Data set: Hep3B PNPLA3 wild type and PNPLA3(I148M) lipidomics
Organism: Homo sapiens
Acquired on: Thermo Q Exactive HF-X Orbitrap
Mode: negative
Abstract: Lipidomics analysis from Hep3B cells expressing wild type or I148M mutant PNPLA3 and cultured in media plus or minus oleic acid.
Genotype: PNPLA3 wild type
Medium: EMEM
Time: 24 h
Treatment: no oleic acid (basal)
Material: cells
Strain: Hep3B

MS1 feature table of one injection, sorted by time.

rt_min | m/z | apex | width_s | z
21.21 | 225.0072 | 6.8e4 | 8 | -
21.21 | 336.9415 | 6.5e4 | 12 | -
21.21 | 895.7527 | 4.7e4 | 4 | 1
21.22 | 356.1441 | 4.7e4 | 17 | -
21.24 | 879.7664 | 1.7e5 | 4 | 1
21.24 | 359.0707 | 8.1e4 | 18 | -
21.24 | 429.1504 | 5.3e4 | 12 | -
21.25 | 267.0099 | 1.8e5 | 18 | -
21.27 | 334.9972 | 2.0e5 | 10 | 1
21.27 | 400.9090 | 1.5e5 | 10 | -
21.27 | 407.1687 | 5.8e4 | 16 | -
21.28 | 238.9315 | 1.8e5 | 9 | -
21.28 | 446.9056 | 1.5e5 | 9 | -
21.28 | 308.9160 | 6.8e4 | 6 | -
21.28 | 240.9284 | 4.4e4 | 7 | -
21.28 | 773.6418 | 3.9e4 | 19 | -
21.30 | 374.9066 | 1.7e5 | 11 | -
21.30 | 514.8929 | 1.3e5 | 7 | -
21.30 | 468.8965 | 1.2e5 | 10 | -
21.30 | 203.9285 | 4.7e4 | 11 | -
21.30 | 532.9425 | 4.3e4 | 5 | -
21.31 | 538.9596 | 1.3e5 | 28 | -
21.31 | 604.8719 | 7.2e4 | 26 | -
21.31 | 556.8807 | 4.6e4 | 10 | -
21.31 | 436.8769 | 4.0e4 | 11 | -
21.33 | 960.8968 | 5.8e4 | 5 | 1
21.34 | 510.8812 | 1.0e5 | 10 | -
21.34 | 672.8593 | 5.2e4 | 23 | -
21.34 | 537.9010 | 4.1e4 | 12 | -
21.37 | 737.5806 | 8.9e4 | 24 | -
21.37 | 667.6247 | 7.3e4 | 11 | -
21.37 | 674.9344 | 6.2e4 | 25 | -
21.37 | 364.8788 | 4.2e4 | 25 | -
21.39 | 555.4987 | 2.8e5 | 28 | -
21.39 | 762.6012 | 1.2e5 | 15 | -
21.39 | 792.8599 | 5.0e4 | 20 | -
21.39 | 657.4741 | 4.1e4 | 22 | -
21.40 | 814.6012 | 1.8e5 | 11 | -
21.40 | 724.8735 | 5.9e4 | 16 | -
21.40 | 473.2824 | 5.9e4 | 17 | -
21.40 | 646.8564 | 4.5e4 | 20 | -
21.42 | 859.5882 | 8.1e4 | 10 | 1
21.42 | 612.5639 | 6.7e4 | 21 | -
21.43 | 797.6028 | 1.9e5 | 12 | 1
21.43 | 793.6291 | 1.2e5 | 11 | 1
21.43 | 457.3883 | 5.8e4 | 28 | 1
21.44 | 813.5977 | 3.2e5 | 14 | -
21.44 | 735.5818 | 2.1e5 | 26 | 1
21.44 | 719.5863 | 7.6e4 | 16 | 1
21.44 | 695.6550 | 6.8e4 | 26 | -
21.44 | 715.6130 | 6.8e4 | 26 | 1
21.44 | 815.6046 | 5.6e4 | 12 | -
21.44 | 295.9519 | 4.0e4 | 29 | -
21.46 | 763.6046 | 6.2e4 | 13 | -
21.49 | 294.9502 | 2.5e5 | 26 | -
21.49 | 248.8912 | 1.1e5 | 13 | -
21.49 | 738.5830 | 4.5e4 | 15 | -
21.51 | 578.8687 | 7.6e4 | 26 | -
21.51 | 706.7168 | 4.3e4 | 7 | -
21.52 | 960.8963 | 1.2e5 | 4 | 1
21.52 | 248.9883 | 5.7e4 | 17 | -
21.52 | 469.9130 | 5.5e4 | 26 | -
21.52 | 280.8984 | 5.3e4 | 20 | -
21.53 | 584.5331 | 8.7e4 | 26 | -
21.53 | 392.9561 | 5.5e4 | 17 | -
21.55 | 402.9845 | 2.2e5 | 38 | -
21.55 | 296.8925 | 7.0e4 | 19 | -
21.55 | 482.3357 | 4.1e4 | 16 | -
21.56 | 333.9379 | 9.4e4 | 14 | -
21.56 | 229.9055 | 5.3e4 | 31 | -
21.56 | 285.0316 | 4.8e4 | 13 | -
21.56 | 240.9285 | 4.6e4 | 16 | -
21.58 | 499.4355 | 2.5e5 | 29 | -
21.58 | 274.9766 | 2.1e5 | 25 | -
21.58 | 286.0268 | 1.9e5 | 30 | -
21.58 | 444.8911 | 5.0e4 | 15 | -
21.58 | 369.9647 | 4.5e4 | 24 | -
21.58 | 498.9162 | 4.4e4 | 15 | -
21.58 | 300.9018 | 4.3e4 | 16 | -
21.58 | 624.8680 | 4.1e4 | 25 | -
21.58 | 426.9212 | 4.1e4 | 24 | -
21.59 | 536.8839 | 2.2e5 | 26 | -
21.59 | 248.8876 | 2.1e5 | 34 | -
21.59 | 306.9190 | 2.0e5 | 16 | -
21.59 | 528.4699 | 1.5e5 | 28 | 1
21.59 | 248.9756 | 1.5e5 | 7 | -
21.59 | 248.9698 | 1.0e5 | 9 | -
21.59 | 582.8806 | 7.2e4 | 16 | -
21.59 | 572.9245 | 6.6e4 | 26 | -
21.59 | 376.9037 | 5.9e4 | 28 | -
21.59 | 207.0884 | 4.0e4 | 12 | -
21.61 | 442.8939 | 1.2e5 | 28 | -
21.61 | 639.5933 | 9.8e4 | 25 | -
21.61 | 460.9434 | 4.5e4 | 26 | -
21.61 | 223.0281 | 4.3e4 | 8 | -
21.61 | 457.0777 | 4.0e4 | 9 | -
21.62 | 249.0367 | 1.3e5 | 9 | -
21.62 | 436.9494 | 1.2e5 | 77 | -
21.62 | 401.9254 | 7.4e4 | 29 | -
21.62 | 410.9513 | 6.9e4 | 21 | -
21.62 | 481.1621 | 4.4e4 | 32 | -
21.62 | 324.9683 | 3.9e4 | 17 | -
21.64 | 504.9364 | 3.6e5 | 22 | -
21.64 | 527.4669 | 3.4e5 | 30 | -
21.64 | 308.9160 | 7.7e4 | 32 | -
21.64 | 367.9607 | 6.7e4 | 12 | -
21.64 | 273.9804 | 5.6e4 | 22 | -
21.64 | 597.5461 | 4.9e4 | 24 | -
21.64 | 645.1502 | 4.5e4 | 21 | -
21.64 | 503.9354 | 4.4e4 | 9 | -
21.65 | 656.8852 | 2.5e5 | 23 | 1
21.65 | 430.0691 | 9.2e4 | 14 | -
21.65 | 214.3803 | 7.6e4 | 12 | -
21.65 | 668.6263 | 5.6e4 | 18 | -
21.65 | 528.9305 | 3.9e4 | 25 | -
21.67 | 1555.2309 | 5.3e4 | 10 | -
21.67 | 272.0193 | 4.5e4 | 59 | -
21.67 | 368.8894 | 3.9e4 | 15 | -
21.68 | 503.8818 | 4.0e4 | 33 | -
21.70 | 224.8799 | 8.2e4 | 5 | -
21.71 | 907.7974 | 1.8e5 | 4 | 1
21.71 | 404.9292 | 5.7e4 | 14 | -
21.73 | 225.0073 | 4.1e4 | 19 | -
21.74 | 336.9417 | 4.2e4 | 25 | -
21.77 | 739.7185 | 4.3e4 | 13 | -
21.79 | 495.4783 | 2.3e5 | 19 | -
21.79 | 565.5564 | 1.6e5 | 15 | -
21.79 | 973.8444 | 7.1e4 | 4 | -
21.79 | 664.6696 | 4.8e4 | 72 | -
21.79 | 720.7320 | 4.7e4 | 15 | -
21.79 | 379.1559 | 4.2e4 | 7 | -
21.80 | 537.5251 | 2.0e5 | 19 | -
21.80 | 325.1842 | 2.0e5 | 252 | -
21.80 | 551.5410 | 1.4e5 | 21 | -
21.80 | 524.5129 | 7.3e4 | 14 | -
21.80 | 761.7755 | 6.5e4 | 13 | 1
21.80 | 706.7169 | 6.1e4 | 19 | 1
21.80 | 398.3720 | 5.0e4 | 26 | -
21.80 | 803.8227 | 4.2e4 | 12 | 1
21.80 | 560.4431 | 4.1e4 | 18 | -
21.80 | 650.6539 | 4.0e4 | 19 | -
21.82 | 538.9594 | 1.6e5 | 47 | -
21.82 | 470.9720 | 1.5e5 | 22 | -
21.82 | 333.9379 | 8.9e4 | 17 | -
21.82 | 249.0287 | 7.9e4 | 5 | -
21.82 | 733.7443 | 7.8e4 | 18 | -
21.82 | 242.9945 | 5.9e4 | 9 | -
21.82 | 582.8804 | 5.9e4 | 24 | -
21.82 | 265.9506 | 5.5e4 | 5 | -
21.82 | 624.8680 | 4.8e4 | 18 | -
21.82 | 488.8932 | 4.5e4 | 6 | -
21.83 | 509.4938 | 2.5e5 | 51 | -
21.83 | 484.9999 | 2.0e5 | 14 | 1
21.83 | 677.6818 | 1.5e5 | 15 | 1
21.83 | 593.5880 | 1.2e5 | 16 | 1
21.83 | 498.1533 | 7.3e4 | 15 | -
21.83 | 622.6227 | 5.0e4 | 18 | -
21.83 | 775.7911 | 4.9e4 | 46 | 1
21.83 | 532.9426 | 4.3e4 | 12 | -
21.83 | 673.4813 | 4.2e4 | 15 | 1
21.83 | 484.4453 | 4.0e4 | 19 | -
21.85 | 579.5723 | 1.1e5 | 15 | 1
21.85 | 531.4084 | 6.0e4 | 19 | 1
21.85 | 587.4714 | 4.7e4 | 21 | 1
21.85 | 376.9036 | 4.6e4 | 22 | -
21.85 | 817.8389 | 4.5e4 | 9 | -
21.85 | 608.6072 | 4.3e4 | 15 | -
21.86 | 705.7131 | 1.2e5 | 18 | -
21.86 | 691.6974 | 1.1e5 | 19 | 1
21.86 | 719.7286 | 8.0e4 | 19 | -
21.86 | 747.7597 | 5.5e4 | 28 | -
21.88 | 241.9960 | 1.1e5 | 10 | -
21.88 | 559.4398 | 7.2e4 | 24 | -
21.88 | 511.4733 | 6.7e4 | 21 | 1
21.88 | 566.5598 | 6.5e4 | 24 | -
21.88 | 767.7502 | 4.5e4 | 9 | -
21.89 | 1013.8767 | 6.7e4 | 4 | -
21.89 | 435.8939 | 6.1e4 | 31 | -
21.89 | 789.8071 | 5.0e4 | 42 | -
21.89 | 734.7478 | 5.0e4 | 14 | -
21.90 | 554.9333 | 4.1e4 | 45 | -
21.92 | 444.8909 | 5.1e4 | 17 | -
21.93 | 248.9797 | 7.0e4 | 15 | -
21.93 | 250.1084 | 6.2e4 | 17 | -
21.93 | 247.8199 | 5.5e4 | 18 | -
21.95 | 504.9364 | 2.7e5 | 17 | 1
21.95 | 536.8840 | 2.0e5 | 14 | -
21.95 | 214.3808 | 6.6e4 | 9 | -
21.95 | 248.9406 | 6.5e4 | 19 | -
21.95 | 248.9269 | 4.8e4 | 14 | -
21.95 | 364.8792 | 4.2e4 | 19 | -
21.96 | 204.9700 | 1.0e5 | 17 | -
21.96 | 348.9540 | 6.0e4 | 37 | -
21.96 | 469.9128 | 5.8e4 | 14 | -
21.96 | 504.8651 | 3.9e4 | 12 | -
21.98 | 286.0268 | 1.5e5 | 17 | -
21.98 | 430.0690 | 7.2e4 | 55 | -
21.98 | 407.1687 | 5.1e4 | 39 | -
21.98 | 460.9433 | 4.9e4 | 14 | -
21.98 | 229.9056 | 4.6e4 | 40 | -
21.98 | 528.9307 | 4.1e4 | 20 | -
21.99 | 274.9767 | 2.0e5 | 69 | -
21.99 | 367.9605 | 5.1e4 | 15 | -
21.99 | 696.6578 | 4.2e4 | 28 | -
22.01 | 214.3767 | 7.1e4 | 9 | -
22.02 | 249.0283 | 7.7e4 | 11 | -
22.02 | 352.9879 | 4.1e4 | 10 | -
22.04 | 273.9805 | 5.6e4 | 18 | -
22.05 | 522.9147 | 6.3e4 | 19 | -
22.10 | 546.9265 | 5.6e4 | 28 | -
22.11 | 481.3323 | 9.6e4 | 28 | -
22.11 | 297.0591 | 4.0e4 | 16 | -
22.12 | 473.2826 | 4.6e4 | 21 | -
22.14 | 569.4948 | 4.0e4 | 13 | -
22.15 | 811.5817 | 4.9e4 | 11 | 1
22.15 | 742.6323 | 4.1e4 | 18 | -
22.15 | 839.6187 | 3.9e4 | 20 | -
22.17 | 793.6292 | 2.0e5 | 12 | 1
22.17 | 859.5873 | 1.4e5 | 14 | 1
22.17 | 777.6341 | 6.5e4 | 11 | 1
22.17 | 844.5958 | 4.4e4 | 15 | -
22.18 | 770.5747 | 4.1e4 | 17 | -
22.18 | 657.4746 | 4.1e4 | 27 | 1
22.23 | 315.2538 | 4.9e4 | 35 | -
22.24 | 248.8842 | 9.1e4 | 14 | -
22.24 | 295.9514 | 4.2e4 | 7 | -
22.26 | 248.8913 | 1.1e5 | 12 | -
22.26 | 646.8566 | 8.3e4 | 22 | -
22.27 | 674.9347 | 6.7e4 | 49 | -
22.31 | 248.9843 | 4.8e4 | 15 | -
22.31 | 567.5367 | 4.1e4 | 74 | -
22.36 | 248.8878 | 1.3e5 | 17 | -
22.36 | 606.9474 | 9.2e4 | 24 | -
22.36 | 572.9243 | 6.5e4 | 24 | -
22.38 | 442.8940 | 1.4e5 | 18 | -
22.38 | 249.0325 | 1.3e5 | 17 | -
22.38 | 214.3799 | 6.9e4 | 14 | -
22.38 | 296.8926 | 5.9e4 | 19 | -
22.38 | 280.8983 | 5.0e4 | 18 | -
22.38 | 594.8431 | 4.2e4 | 21 | -
22.39 | 510.8813 | 1.1e5 | 18 | -
22.39 | 249.0290 | 8.8e4 | 13 | -
22.39 | 401.9255 | 7.2e4 | 13 | -
22.41 | 640.9117 | 5.2e4 | 18 | -
22.41 | 714.8442 | 5.2e4 | 20 | -
22.42 | 578.8690 | 8.2e4 | 65 | -
22.44 | 410.9515 | 5.7e4 | 44 | -
22.44 | 481.1621 | 5.5e4 | 44 | -
22.45 | 229.1442 | 4.1e4 | 16 | -
22.47 | 244.9006 | 1.3e5 | 195 | -
22.47 | 299.9797 | 4.3e4 | 37 | -
22.73 | 248.8843 | 5.1e4 | 6 | -
22.74 | 688.9573 | 4.2e4 | 53 | -
22.77 | 462.3227 | 6.5e4 | 174 | -
22.82 | 810.9099 | 4.7e4 | 25 | -
22.85 | 248.8845 | 4.1e4 | 6 | -
22.91 | 249.0322 | 6.2e4 | 6 | -
22.96 | 248.8879 | 7.2e4 | 4 | -
23.02 | 781.6081 | 5.0e4 | 22 | -
23.08 | 248.8901 | 4.6e4 | 8 | -
23.08 | 711.6538 | 4.0e4 | 19 | -
23.10 | 795.5879 | 4.5e4 | 19 | -
23.13 | 843.5930 | 1.5e5 | 20 | -
23.13 | 1095.8534 | 1.1e5 | 32 | -
23.13 | 1044.8572 | 3.9e4 | 42 | -
23.19 | 769.5706 | 1.2e5 | 36 | -
23.19 | 297.0592 | 4.8e4 | 19 | -
23.19 | 696.6585 | 4.2e4 | 63 | -
23.21 | 1096.8566 | 8.1e4 | 32 | 1
23.21 | 249.0302 | 5.3e4 | 12 | -
23.24 | 778.6377 | 5.6e4 | 31 | -
23.24 | 497.4396 | 4.7e4 | 158 | -
23.24 | 845.5976 | 4.2e4 | 18 | -
23.25 | 794.6326 | 1.5e5 | 32 | 1
23.27 | 840.6217 | 4.4e4 | 46 | 1
23.30 | 713.6205 | 1.8e5 | 155 | -
23.30 | 486.4230 | 4.5e4 | 104 | -
23.31 | 738.5828 | 7.4e4 | 40 | -
23.31 | 792.8605 | 6.5e4 | 9 | -
23.33 | 742.9224 | 4.6e4 | 23 | -
23.33 | 782.8321 | 4.0e4 | 103 | -
23.34 | 453.4314 | 3.1e5 | 204 | 1
23.34 | 743.5955 | 1.9e5 | 180 | -
23.34 | 397.3686 | 1.7e5 | 213 | 1
23.34 | 411.3844 | 1.5e5 | 155 | 1
23.34 | 496.4820 | 1.0e5 | 24 | -
23.34 | 248.9483 | 7.7e4 | 8 | -
23.34 | 566.5600 | 6.6e4 | 29 | 3
23.34 | 248.9923 | 3.9e4 | 10 | -
23.36 | 481.4627 | 3.3e5 | 200 | 1
23.36 | 467.4469 | 2.9e5 | 226 | 1
23.36 | 439.4156 | 2.7e5 | 201 | 1
23.36 | 425.4001 | 2.1e5 | 200 | 1
23.36 | 523.5096 | 1.8e5 | 177 | 1
23.36 | 241.9960 | 1.6e5 | 7 | 2
23.36 | 609.5586 | 1.3e5 | 177 | -
23.36 | 510.4972 | 1.1e5 | 64 | 1
23.36 | 1011.8711 | 1.0e5 | 155 | -
23.36 | 538.5287 | 9.0e4 | 34 | -
23.36 | 455.4107 | 8.1e4 | 149 | -
23.36 | 383.3532 | 7.0e4 | 109 | -
23.36 | 552.5443 | 6.5e4 | 8 | -
23.36 | 640.9119 | 6.1e4 | 11 | -
23.36 | 486.9966 | 5.5e4 | 9 | -
23.36 | 216.9807 | 5.0e4 | 13 | -
23.36 | 539.5051 | 5.0e4 | 27 | -
23.36 | 203.9286 | 4.6e4 | 9 | -
23.36 | 567.5368 | 4.2e4 | 17 | -
23.36 | 295.9514 | 4.2e4 | 10 | -
23.38 | 525.4707 | 5.3e4 | 128 | -
23.38 | 277.1445 | 5.3e4 | 5 | -
23.38 | 740.8478 | 5.1e4 | 13 | -
23.38 | 723.6269 | 4.6e4 | 33 | -
23.38 | 569.4945 | 4.3e4 | 24 | -
23.38 | 1013.8774 | 4.1e4 | 17 | -
23.38 | 499.4180 | 4.0e4 | 10 | -
23.39 | 1028.8695 | 2.3e5 | 195 | 1
23.39 | 556.5021 | 1.4e5 | 187 | -
23.39 | 500.4389 | 1.4e5 | 155 | 1
23.39 | 541.4644 | 5.4e4 | 30 | -
23.40 | 248.8910 | 5.6e4 | 15 | -
23.40 | 249.0349 | 5.3e4 | 21 | -
23.40 | 514.4546 | 4.7e4 | 77 | -
23.40 | 615.5029 | 4.6e4 | 32 | -
23.43 | 582.5308 | 4.9e4 | 46 | -
23.46 | 629.4432 | 5.4e4 | 37 | -
23.52 | 457.3884 | 7.5e4 | 187 | -
23.58 | 681.6155 | 6.1e4 | 59 | -
23.58 | 248.9483 | 4.5e4 | 15 | -
23.58 | 242.9944 | 3.9e4 | 20 | -
23.60 | 553.5023 | 4.0e4 | 68 | -
23.62 | 723.6858 | 6.1e4 | 66 | -
23.63 | 214.3812 | 6.7e4 | 29 | -
23.63 | 471.3871 | 3.9e4 | 82 | -
23.65 | 308.9162 | 3.9e4 | 12 | -
23.66 | 569.5149 | 7.7e4 | 122 | -
23.66 | 329.2333 | 5.5e4 | 111 | -
23.66 | 637.5902 | 4.5e4 | 39 | -
23.69 | 710.6500 | 1.5e5 | 154 | -
23.69 | 717.6115 | 4.2e4 | 94 | -
23.72 | 720.5900 | 7.3e4 | 47 | -
23.75 | 695.6553 | 7.0e4 | 123 | -
23.75 | 841.6273 | 5.0e4 | 37 | -
23.75 | 1079.8589 | 4.0e4 | 34 | 1
23.78 | 227.9816 | 5.6e4 | 113 | -
23.83 | 721.5861 | 5.7e4 | 18 | -
23.83 | 235.9306 | 4.0e4 | 40 | -
23.84 | 811.5821 | 9.4e4 | 98 | -
23.84 | 764.6080 | 4.2e4 | 32 | -
23.86 | 657.4747 | 7.5e4 | 127 | -
23.87 | 214.3774 | 6.0e4 | 11 | -
23.89 | 795.6348 | 5.9e4 | 68 | -
23.92 | 744.5989 | 1.0e5 | 164 | -
23.95 | 555.4990 | 3.6e5 | 186 | -
23.95 | 599.5075 | 4.7e4 | 7 | -
23.97 | 640.5955 | 6.8e4 | 154 | -
23.97 | 773.6418 | 6.0e4 | 146 | -
24.00 | 248.8898 | 6.1e4 | 40 | -
24.00 | 248.9482 | 5.9e4 | 9 | -
24.00 | 758.6500 | 5.2e4 | 60 | -
24.00 | 285.2071 | 4.3e4 | 195 | -
24.01 | 709.6466 | 3.0e5 | 179 | -
24.01 | 703.5910 | 5.9e4 | 16 | -
24.01 | 1007.8975 | 5.6e4 | 87 | -
24.03 | 499.4356 | 3.5e5 | 186 | -
24.03 | 611.5626 | 2.0e5 | 164 | -
24.03 | 727.6006 | 1.3e5 | 136 | -
24.03 | 571.4764 | 6.2e4 | 14 | -
24.03 | 249.0321 | 6.2e4 | 41 | -
24.03 | 597.5464 | 5.3e4 | 43 | 1
24.03 | 484.4452 | 4.2e4 | 16 | -
24.04 | 701.5843 | 3.2e5 | 175 | -
24.04 | 1027.8663 | 3.2e5 | 196 | -
24.04 | 583.5310 | 2.5e5 | 187 | -
24.04 | 639.5943 | 1.2e5 | 155 | -
24.04 | 513.4518 | 1.1e5 | 186 | -
24.04 | 541.4844 | 9.5e4 | 183 | -
24.04 | 610.5616 | 6.2e4 | 61 | -
24.04 | 369.3375 | 4.7e4 | 57 | -
24.04 | 608.6074 | 4.0e4 | 49 | -
24.06 | 581.5280 | 1.3e5 | 184 | -
24.06 | 685.5885 | 7.6e4 | 81 | -
24.06 | 326.1876 | 4.1e4 | 51 | -
24.09 | 528.4702 | 1.8e5 | 187 | -
24.09 | 724.6892 | 4.5e4 | 50 | -
24.10 | 761.6047 | 5.6e4 | 62 | -
24.12 | 778.6376 | 6.4e4 | 97 | -
24.12 | 781.6079 | 6.2e4 | 77 | -
24.12 | 471.4042 | 6.0e4 | 172 | -
24.15 | 713.5376 | 4.7e4 | 52 | -
24.16 | 1017.8373 | 6.3e4 | 73 | -
24.16 | 615.5028 | 4.2e4 | 28 | -
24.18 | 716.6165 | 5.7e4 | 135 | -
24.20 | 1008.9011 | 3.9e4 | 87 | -
24.22 | 553.5023 | 3.9e4 | 56 | -
24.24 | 736.5854 | 1.6e5 | 156 | -
24.25 | 726.6452 | 2.8e5 | 194 | -
24.29 | 732.6250 | 5.5e4 | 120 | -
24.30 | 570.5179 | 4.1e4 | 19 | -
24.32 | 483.4420 | 9.1e4 | 155 | -
